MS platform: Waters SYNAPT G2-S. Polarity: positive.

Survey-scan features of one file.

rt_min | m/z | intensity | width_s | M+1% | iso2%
0.76 | 244.080 | 2.1e3 | 12 | - | -
0.76 | 267.076 | 2.1e3 | 20 | - | -
0.76 | 219.048 | 1.5e3 | 17 | - | -
0.76 | 234.962 | 1.3e3 | 17 | - | -
0.76 | 268.947 | 1.2e3 | 25 | - | -
0.84 | 158.093 | 2.6e3 | 24 | - | -
0.84 | 126.092 | 2.5e3 | 20 | - | -
0.84 | 255.095 | 2.4e3 | 29 | - | -
0.84 | 291.104 | 2.1e3 | 20 | - | -
0.84 | 189.124 | 2.0e3 | 13 | - | -
0.84 | 173.093 | 2.0e3 | 20 | - | -
0.84 | 176.069 | 1.9e3 | 17 | - | -
0.84 | 183.086 | 1.8e3 | 32 | - | -
0.84 | 322.038 | 1.7e3 | 17 | - | -
0.84 | 156.102 | 1.3e3 | 13 | - | -
0.84 | 114.092 | 1.0e3 | 20 | - | -
0.84 | 146.028 | 9.5e2 | 20 | - | -
0.90 | 158.913 | 2.2e3 | 17 | - | -
0.90 | 350.931 | 1.2e3 | 24 | - | -
0.98 | 353.084 | 1.9e3 | 20 | - | -
0.98 | 180.052 | 1.8e3 | 20 | - | -
0.98 | 328.950 | 1.8e3 | 16 | - | -
0.98 | 261.989 | 1.1e3 | 16 | - | -
0.98 | 172.098 | 9.7e2 | 28 | - | -
0.98 | 155.951 | 5.4e2 | 20 | - | -
1.04 | 240.095 | 2.2e3 | 20 | - | -
1.04 | 157.014 | 1.9e3 | 16 | - | -
1.04 | 311.074 | 1.7e3 | 12 | - | -
1.04 | 163.087 | 1.6e3 | 20 | - | -
1.04 | 261.093 | 1.5e3 | 12 | - | -
1.04 | 222.074 | 1.3e3 | 25 | - | -
1.04 | 173.962 | 1.2e3 | 16 | - | -
1.04 | 168.029 | 9.3e2 | 28 | - | -
1.04 | 124.992 | 7.4e2 | 23 | - | -
1.04 | 218.988 | 7.1e2 | 20 | - | -
1.04 | 145.966 | 6.8e2 | 25 | - | -
1.04 | 186.992 | 6.7e2 | 20 | - | -
1.04 | 168.981 | 6.5e2 | 28 | - | -
1.04 | 151.040 | 6.4e2 | 28 | - | -
1.04 | 171.150 | 6.3e2 | 44 | - | -
1.04 | 124.040 | 6.0e2 | 28 | - | -
1.04 | 313.082 | 5.6e2 | 20 | - | -
1.10 | 276.072 | 2.1e3 | 23 | - | -
1.10 | 116.107 | 1.9e3 | 20 | - | -
1.10 | 230.102 | 1.8e3 | 25 | - | -
1.10 | 197.006 | 1.7e3 | 28 | - | -
1.10 | 230.138 | 1.3e3 | 23 | - | -
1.10 | 131.951 | 4.6e2 | 35 | - | -
1.18 | 274.165 | 7.9e2 | 20 | - | -
1.23 | 274.103 | 2.5e3 | 16 | - | -
1.23 | 384.188 | 1.8e3 | 40 | 25 | -
1.23 | 198.073 | 1.8e3 | 28 | - | -
1.23 | 231.134 | 8.9e2 | 20 | - | -
1.23 | 182.045 | 8.2e2 | 25 | - | -
1.23 | 366.178 | 7.9e2 | 33 | - | -
1.23 | 269.160 | 7.3e2 | 28 | - | -
1.23 | 243.053 | 5.7e2 | 25 | - | -
1.31 | 164.108 | 2.0e3 | 12 | - | -
1.31 | 129.055 | 1.7e3 | 16 | - | -
1.31 | 229.031 | 1.5e3 | 25 | - | -
1.31 | 377.142 | 1.4e3 | 48 | - | -
1.31 | 273.059 | 1.1e3 | 31 | - | -
1.31 | 294.104 | 9.1e2 | 16 | - | -
1.31 | 303.986 | 8.4e2 | 35 | - | -
1.31 | 164.931 | 4.5e2 | 20 | - | -
1.31 | 179.081 | 3.5e2 | 28 | - | -
1.37 | 104.071 | 2.1e3 | 16 | - | -
1.37 | 136.932 | 2.0e3 | 48 | - | -
1.37 | 143.082 | 1.5e3 | 25 | - | -
1.37 | 185.042 | 1.3e3 | 16 | - | -
1.37 | 339.093 | 1.1e3 | 25 | - | -
1.37 | 210.134 | 7.5e2 | 23 | - | -
1.37 | 141.959 | 6.7e2 | 40 | - | -
1.37 | 300.051 | 6.6e2 | 16 | - | -
1.37 | 137.023 | 6.4e2 | 20 | - | -
1.37 | 259.075 | 4.6e2 | 28 | - | -
1.37 | 176.036 | 4.3e2 | 21 | - | -
1.37 | 291.098 | 3.4e2 | 28 | - | -
1.45 | 341.047 | 1.8e3 | 36 | - | -
1.45 | 261.098 | 1.6e3 | 15 | - | -
1.45 | 190.017 | 1.4e3 | 25 | - | -
1.45 | 137.988 | 1.1e3 | 44 | - | -
1.45 | 149.060 | 7.5e2 | 25 | - | -
1.51 | 167.032 | 2.1e3 | 16 | - | -
1.51 | 365.045 | 1.7e3 | 20 | - | -
1.51 | 233.114 | 1.6e3 | 16 | - | -
1.51 | 187.108 | 1.3e3 | 25 | - | -
1.51 | 148.040 | 1.2e3 | 28 | - | -
1.51 | 250.960 | 8.2e2 | 20 | - | -
1.51 | 345.067 | 5.3e2 | 15 | - | -
1.51 | 112.956 | 4.2e2 | 28 | - | -
1.51 | 190.934 | 4.0e2 | 28 | - | -
1.56 | 251.137 | 2.5e3 | 20 | - | -
1.56 | 279.093 | 2.1e3 | 211 | - | -
1.56 | 155.082 | 1.3e3 | 23 | - | -
1.56 | 195.912 | 1.3e3 | 31 | - | -
1.56 | 151.923 | 4.8e2 | 23 | - | -
1.64 | 289.090 | 2.1e3 | 12 | - | -
1.64 | 150.030 | 1.6e3 | 12 | - | -
1.64 | 215.104 | 7.2e2 | 31 | - | -
1.70 | 244.062 | 1.4e3 | 20 | - | -
1.78 | 158.082 | 2.0e3 | 21 | - | -
1.84 | 226.070 | 2.5e3 | 24 | - | -
1.84 | 230.081 | 2.2e3 | 37 | - | -
1.84 | 303.071 | 2.2e3 | 13 | - | -
1.84 | 237.087 | 2.1e3 | 13 | - | -
1.84 | 124.076 | 1.7e3 | 17 | - | -
1.84 | 214.106 | 1.4e3 | 37 | - | -
1.92 | 241.070 | 2.4e3 | 17 | - | -
1.92 | 223.108 | 2.3e3 | 45 | - | -
1.92 | 288.087 | 2.2e3 | 24 | - | -
1.92 | 293.112 | 2.1e3 | 20 | - | -
1.92 | 286.072 | 2.0e3 | 16 | - | -
1.92 | 241.119 | 1.7e3 | 29 | - | -
1.92 | 307.166 | 1.6e3 | 29 | - | -
1.92 | 193.098 | 1.4e3 | 25 | - | -
1.98 | 383.095 | 2.6e3 | 36 | - | -
1.98 | 206.081 | 2.5e3 | 42 | - | -
1.98 | 145.065 | 2.2e3 | 29 | - | -
1.98 | 264.123 | 2.2e3 | 86 | - | -
1.98 | 215.139 | 2.0e3 | 33 | - | -
1.98 | 249.123 | 1.8e3 | 16 | - | -
1.98 | 199.095 | 1.8e3 | 24 | - | -
1.98 | 204.102 | 1.8e3 | 53 | - | -
1.98 | 268.117 | 1.7e3 | 25 | - | -
1.98 | 290.103 | 1.7e3 | 37 | - | -
1.98 | 413.105 | 1.6e3 | 32 | - | -
1.98 | 168.102 | 1.5e3 | 20 | - | -
1.98 | 229.068 | 1.4e3 | 32 | - | -
2.04 | 252.123 | 2.3e3 | 37 | - | -
2.04 | 257.099 | 2.3e3 | 29 | - | -
2.04 | 437.105 | 2.0e3 | 29 | - | -
2.04 | 294.135 | 2.0e3 | 37 | - | -
2.04 | 177.103 | 1.7e3 | 29 | - | -
2.04 | 422.142 | 1.5e3 | 16 | - | -
2.04 | 369.115 | 1.0e3 | 41 | - | -
2.12 | 145.102 | 2.4e3 | 90 | - | -
2.12 | 276.086 | 2.4e3 | 41 | - | -
2.12 | 280.117 | 2.1e3 | 37 | - | -
2.12 | 567.130 | 2.1e3 | 21 | - | -
2.12 | 246.112 | 1.8e3 | 29 | - | -
2.12 | 234.113 | 1.8e3 | 17 | - | -
2.12 | 236.128 | 1.7e3 | 37 | - | -
2.12 | 161.060 | 1.5e3 | 78 | - | -
2.12 | 304.119 | 1.4e3 | 61 | - | -
2.12 | 292.118 | 1.3e3 | 25 | - | -
2.18 | 135.081 | 2.5e3 | 74 | - | -
2.18 | 325.125 | 2.4e3 | 29 | - | -
2.18 | 278.102 | 2.2e3 | 53 | - | -
2.18 | 181.085 | 2.2e3 | 42 | - | -
2.18 | 121.065 | 1.8e3 | 73 | - | -
2.18 | 235.059 | 1.8e3 | 36 | - | -
2.18 | 175.112 | 1.5e3 | 49 | - | -
2.26 | 382.115 | 2.5e3 | 41 | - | -
2.26 | 276.123 | 1.8e3 | 24 | - | -
2.26 | 443.153 | 1.2e3 | 29 | - | -
2.40 | 355.100 | 2.0e3 | 32 | - | -
2.40 | 215.125 | 1.2e3 | 17 | - | -
2.46 | 365.119 | 1.9e3 | 32 | - | -
2.46 | 173.133 | 1.9e3 | 77 | - | -
2.46 | 189.128 | 1.8e3 | 41 | - | -
2.46 | 253.105 | 1.6e3 | 29 | - | -
2.46 | 191.143 | 1.4e3 | 29 | - | -
2.46 | 351.141 | 1.1e3 | 24 | - | -
2.52 | 251.089 | 2.5e3 | 34 | - | -
2.52 | 245.079 | 2.0e3 | 41 | - | -
2.52 | 161.097 | 2.0e3 | 45 | - | -
2.52 | 113.987 | 1.5e3 | 29 | - | -
2.52 | 415.158 | 1.3e3 | 32 | - | -
2.60 | 121.102 | 2.4e3 | 44 | - | -
2.60 | 159.117 | 1.9e3 | 49 | - | -
2.60 | 295.115 | 1.6e3 | 29 | - | -
2.60 | 151.112 | 1.4e3 | 25 | - | -
2.60 | 109.102 | 1.3e3 | 32 | - | -
2.60 | 245.117 | 1.2e3 | 32 | - | -
2.60 | 297.131 | 1.0e3 | 40 | - | -
2.60 | 429.172 | 9.6e2 | 40 | - | -
2.60 | 175.076 | 9.4e2 | 69 | - | -
2.60 | 453.172 | 8.7e2 | 57 | - | -
2.60 | 159.081 | 8.2e2 | 85 | - | -
2.66 | 260.091 | 2.3e3 | 20 | - | -
2.66 | 249.111 | 2.2e3 | 66 | - | -
2.66 | 131.086 | 1.7e3 | 93 | - | -
2.66 | 259.096 | 1.6e3 | 22 | - | -
2.66 | 231.101 | 1.4e3 | 45 | - | -
2.66 | 290.141 | 1.2e3 | 41 | - | -
2.66 | 260.129 | 1.2e3 | 37 | - | -
2.66 | 267.157 | 1.1e3 | 25 | - | -
2.66 | 157.086 | 1.1e3 | 20 | - | -
2.66 | 274.106 | 1.1e3 | 45 | - | -
2.66 | 445.145 | 8.5e2 | 20 | - | -
2.74 | 399.164 | 1.4e3 | 25 | - | -
2.74 | 371.131 | 1.4e3 | 37 | - | -
2.74 | 309.167 | 1.3e3 | 42 | - | -
2.74 | 195.101 | 1.2e3 | 57 | - | -
2.74 | 273.114 | 1.1e3 | 29 | - | -
2.74 | 263.127 | 7.9e2 | 42 | - | -
2.74 | 219.138 | 7.5e2 | 65 | - | -
2.80 | 201.164 | 1.6e3 | 37 | - | -
2.80 | 163.113 | 1.6e3 | 44 | - | -
